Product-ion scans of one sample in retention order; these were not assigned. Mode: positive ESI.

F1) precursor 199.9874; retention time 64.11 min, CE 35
97.105  21; 98.082  23; 158.841  999; 182.095  38

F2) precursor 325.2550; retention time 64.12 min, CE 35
212.140  20; 247.264  36; 268.179  285; 269.270  999
307.300  126

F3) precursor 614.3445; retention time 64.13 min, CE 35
222.883  48; 343.355  48; 351.160  58; 353.207  59
357.341  115; 426.045  52; 457.560  49; 461.970  124
462.793  185; 468.330  65; 477.012  78; 481.358  84
487.874  45; 499.879  256; 510.947  85; 512.715  161
524.654  91; 533.466  371; 543.919  121; 554.519  121
567.604  105; 568.716  54; 573.849  188; 588.063  88
590.543  319; 595.647  999; 596.576  318; 597.563  163

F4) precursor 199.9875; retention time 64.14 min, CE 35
83.105  26; 158.875  999; 182.056  20

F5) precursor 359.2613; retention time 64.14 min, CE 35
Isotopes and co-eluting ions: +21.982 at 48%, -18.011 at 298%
202.171  29; 230.872  22; 251.259  27; 265.221  36
301.301  26; 312.390  80; 313.176  60; 314.383  58
317.930  93; 323.321  141; 331.301  26; 335.345  23
336.053  22; 341.311  999; 341.979  49; 347.785  54
350.222  22

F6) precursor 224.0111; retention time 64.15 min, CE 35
153.115  43; 180.027  21; 182.958  999; 196.000  40
200.858  53; 205.097  78; 205.959  24; 207.107  183
208.193  199; 209.169  29

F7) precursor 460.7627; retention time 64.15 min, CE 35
207.214  157; 217.979  76; 236.141  66; 246.288  130
346.304  93; 366.168  96; 386.272  71; 389.148  203
397.156  340; 398.434  475; 400.337  75; 400.991  75
407.412  129; 414.286  337; 415.222  411; 416.285  126
419.188  599; 419.921  375; 423.962  106; 425.155  172
426.466  140; 430.315  64; 433.697  191; 442.372  999
443.128  514; 444.077  62; 454.514  184; 457.415  66

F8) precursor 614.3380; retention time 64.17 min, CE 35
351.051  161; 357.172  136; 366.342  87; 406.258  82
437.509  105; 463.420  80; 465.398  162; 469.006  176
508.063  72; 515.797  86; 533.280  129; 563.637  69
568.266  337; 569.544  180; 570.626  78; 571.833  105
572.972  432; 577.504  92; 578.500  148; 579.265  74
586.897  132; 591.116  315; 593.590  56; 595.491  999
596.486  597; 597.313  273; 599.980  57; 605.800  131

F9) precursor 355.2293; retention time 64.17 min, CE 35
130.976  21; 243.216  33; 260.862  25; 313.791  260
318.393  24; 319.349  36; 326.397  431; 331.349  39
336.350  184; 337.260  999

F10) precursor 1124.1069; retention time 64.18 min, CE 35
779.333  570; 890.452  999; 1013.869  168; 1027.624  207
1066.929  653; 1084.213  271; 1106.096  251

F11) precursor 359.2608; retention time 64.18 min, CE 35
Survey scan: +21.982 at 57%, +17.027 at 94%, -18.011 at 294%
251.078  33; 255.171  24; 301.059  21; 303.005  24
314.391  31; 315.197  30; 317.870  37; 322.803  24
341.378  999

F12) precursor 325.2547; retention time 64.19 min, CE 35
247.184  58; 268.192  274; 269.262  999; 307.174  177

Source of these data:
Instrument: LTQ-FT (Thermo Fisher Scientific)
Sample: blank or medium control
Study: LC-MS analysis of parsley
